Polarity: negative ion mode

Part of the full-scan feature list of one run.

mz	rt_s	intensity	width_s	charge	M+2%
494.079	186	7.1e0	3	-	-
158.896	186	3.2e0	5	-	-
1297.438	186	1.6e1	5	-	-
218.870	186	5.8e0	5	-	-
478.101	187	1.1e1	5	-	-
1603.586	187	5.1e0	5	-	-
205.910	187	4.1e0	4	-	-
160.893	187	5.1e0	4	-	-
112.986	187	5.1e0	11	-	-
424.046	188	4.1e1	3	-	-
103.922	188	1.2e1	4	-	-
226.882	188	1.1e1	2	-	-
387.059	188	7.1e0	3	-	-
137.007	189	4.2e1	4	-	-
372.041	189	3.8e1	4	-	-
388.040	189	1.6e1	4	-	-
324.140	190	3.6e1	3	-	-
611.138	190	1.8e1	4	-	-
100.933	190	7.1e0	5	-	-
113.022	191	5.1e0	3	-	-
116.932	191	2.4e1	5	-	-
146.939	191	1.2e1	6	-	-
1297.445	192	1.5e1	4	-	-
103.918	192	8.1e0	7	-	-
385.113	193	2.0e1	3	-	-
175.067	193	5.1e0	4	-	-
178.838	193	3.0e0	5	-	-
263.870	193	4.1e0	4	-	-
103.923	195	8.2e0	4	-	-
139.038	195	8.1e0	3	-	-
134.864	196	7.1e0	5	-	-
386.064	196	2.3e1	5	-	-
354.089	196	8.1e0	3	-	-
267.089	197	3.8e1	4	-	-
173.869	197	8.7e0	5	-	-
112.984	199	5.1e0	6	-	-
102.949	200	2.0e1	8	-	-
386.057	201	1.5e1	4	-	-
1794.623	201	1.2e1	4	-	-
134.990	201	8.7e0	4	-	-
115.921	201	7.1e0	6	-	-
372.044	202	2.9e1	11	-	-
103.920	202	1.3e1	8	-	-
492.626	203	2.6e1	2	-	-
446.333	204	3.9e1	3	-	-
274.991	204	3.6e1	4	-	-
461.046	204	2.9e1	4	-	-
642.983	204	4.3e1	5	-	-
152.895	204	4.2e1	4	-	-
721.003	204	3.9e1	3	-	-
448.568	204	3.6e1	3	-	-
1047.997	204	2.8e1	3	-	-
194.929	204	2.5e1	3	-	-
210.901	204	1.1e1	4	-	-
445.823	204	1.1e1	6	-	-
973.089	204	7.1e0	4	-	-
953.029	205	3.0e1	2	-	-
928.109	205	2.9e1	4	-	-
489.029	205	2.5e1	3	-	-
464.061	205	2.4e1	2	-	-
935.046	205	2.3e1	3	-	-
306.986	205	1.8e1	3	-	-
517.017	205	2.3e1	5	-	-
469.054	206	1.4e1	2	-	-
116.929	207	2.8e1	15	-	-
531.036	207	2.2e1	4	-	-
1056.351	208	1.0e1	5	-	-
103.918	209	9.1e0	6	-	-
178.975	209	8.1e0	4	-	-
520.990	209	5.1e0	3	-	-
991.353	209	4.1e0	5	-	-
546.973	210	1.0e1	6	-	-
206.974	210	1.1e1	3	-	-
134.990	211	1.1e1	6	-	-
514.074	211	1.0e1	4	-	-
112.984	211	5.1e0	3	-	-
484.034	212	6.1e0	4	-	-
1216.411	213	2.4e1	7	-	-
479.039	213	1.6e1	3	-	-
218.863	213	6.2e0	9	-	-
624.153	213	1.2e1	5	-	-
756.205	214	3.7e1	3	-	-
118.995	214	6.0e0	7	-	-
464.062	214	1.1e1	5	-	-
1217.430	215	1.3e1	6	-	-
103.922	215	1.0e1	3	-	-
1376.467	216	2.3e1	6	-	-
135.043	216	2.1e1	8	-	-
121.029	216	5.1e0	4	-	-
1224.406	216	4.1e0	5	-	-
275.153	216	4.1e1	2	-	-
285.124	216	2.3e1	2	-	-
347.127	216	1.2e1	2	-	-
146.942	216	1.1e1	4	-	-
115.929	216	6.6e0	3	-	-
1378.493	216	5.1e0	3	-	-
1377.444	217	2.0e1	4	-	-
118.935	217	3.0e0	4	-	-
117.929	217	7.7e0	3	-	-
464.051	218	1.7e1	4	-	-
1448.995	218	6.2e0	4	-	-
1289.424	218	5.9e0	4	-	-
128.927	218	5.1e0	4	-	-
116.928	219	3.8e1	17	-	-
388.057	219	9.1e0	4	-	-
115.921	219	9.1e0	5	-	-
146.932	219	8.1e0	3	-	-
565.044	219	4.1e0	4	-	-
134.983	219	1.0e1	10	-	-
102.950	220	2.2e1	19	-	-
262.859	220	8.1e0	3	-	-
265.078	221	6.1e0	4	-	-
174.881	221	4.8e0	7	-	-
247.059	221	3.8e1	4	-	-
729.263	221	8.5e0	4	-	-
449.041	222	1.4e1	7	-	-
1697.071	222	9.1e0	3	-	-
175.065	222	7.1e0	5	-	-
455.113	222	3.6e1	2	-	-
372.049	223	1.6e1	10	-	-
450.033	223	7.1e0	4	-	-
183.019	223	1.7e1	3	-	-
117.931	223	1.0e1	3	-	-
1230.911	224	4.1e0	4	-	-
190.916	225	7.1e0	5	-	-
161.043	226	1.9e1	4	-	-
206.975	226	1.3e1	7	-	-
262.860	226	1.1e1	4	-	-
1139.232	226	1.1e1	4	-	-
173.871	226	5.1e0	3	-	-
533.988	228	3.2e1	4	-	-
293.988	228	1.2e1	2	-	-
118.995	228	5.1e0	4	-	-
811.294	229	4.2e1	4	-	-
892.116	229	1.3e1	5	-	-
970.070	230	2.8e1	3	-	-
372.037	230	2.2e1	6	-	-
833.183	230	2.0e1	3	-	-
638.969	230	1.5e1	4	-	-
733.262	230	9.4e0	6	-	-
822.149	230	4.3e1	4	-	-
535.037	230	3.3e1	3	-	-
809.189	230	2.1e1	3	-	-
869.121	230	2.0e1	4	-	-
793.209	230	1.8e1	3	-	-
584.960	230	1.3e1	3	-	-
474.084	230	1.2e1	4	-	-
453.094	231	3.2e1	3	-	-
221.080	231	3.9e1	4	-	-
117.932	231	8.1e0	7	-	-
487.047	232	1.8e1	4	-	-
183.013	232	1.7e1	8	-	-
755.200	234	4.3e1	3	-	-
134.991	234	7.1e0	7	-	-
547.984	235	4.0e1	3	-	-
571.982	235	2.9e1	3	-	-
527.061	236	2.3e1	5	-	-
512.067	236	1.7e1	3	-	-
541.048	236	1.5e1	3	-	-
331.012	236	1.4e1	4	-	-
552.169	237	2.1e1	5	-	-
183.016	237	1.8e1	2	-	-
103.923	237	1.2e1	6	-	-
439.039	238	3.7e1	4	-	-
535.991	238	2.2e1	4	-	-
224.067	239	3.7e1	3	-	-
164.045	239	3.7e1	4	-	-
265.071	239	3.1e1	3	-	-
441.023	239	2.0e1	4	-	-
906.078	239	9.1e0	3	-	-
856.128	239	3.0e1	3	-	-
795.174	239	1.3e1	3	-	-
191.035	240	3.5e1	4	-	-
791.165	240	2.3e1	4	-	-
954.040	240	1.0e1	4	-	-
134.982	240	5.1e0	7	-	-
101.026	241	1.1e1	2	-	-
718.214	241	5.1e0	4	-	-
153.091	242	2.8e1	3	-	-
493.099	242	1.4e1	4	-	-
102.952	242	1.4e1	9	-	-
227.129	243	1.4e1	4	-	-
306.085	243	6.1e0	5	-	-
925.324	243	6.1e0	5	-	-
535.179	244	6.1e0	2	-	-
103.921	244	1.7e1	5	-	-
162.980	244	1.1e1	6	-	-
490.141	245	3.6e1	3	-	-
206.978	245	1.2e1	3	-	-
179.058	245	9.1e0	5	-	-
747.249	246	2.7e1	4	-	-
223.066	246	1.1e1	4	-	-
115.918	246	1.1e1	9	-	-
117.929	246	7.7e0	5	-	-
127.873	246	5.1e0	5	-	-
448.043	246	4.1e0	4	-	-
137.007	247	4.1e1	4	-	-
443.118	247	1.8e1	3	-	-
183.014	247	1.7e1	6	-	-
173.879	247	9.1e0	4	-	-
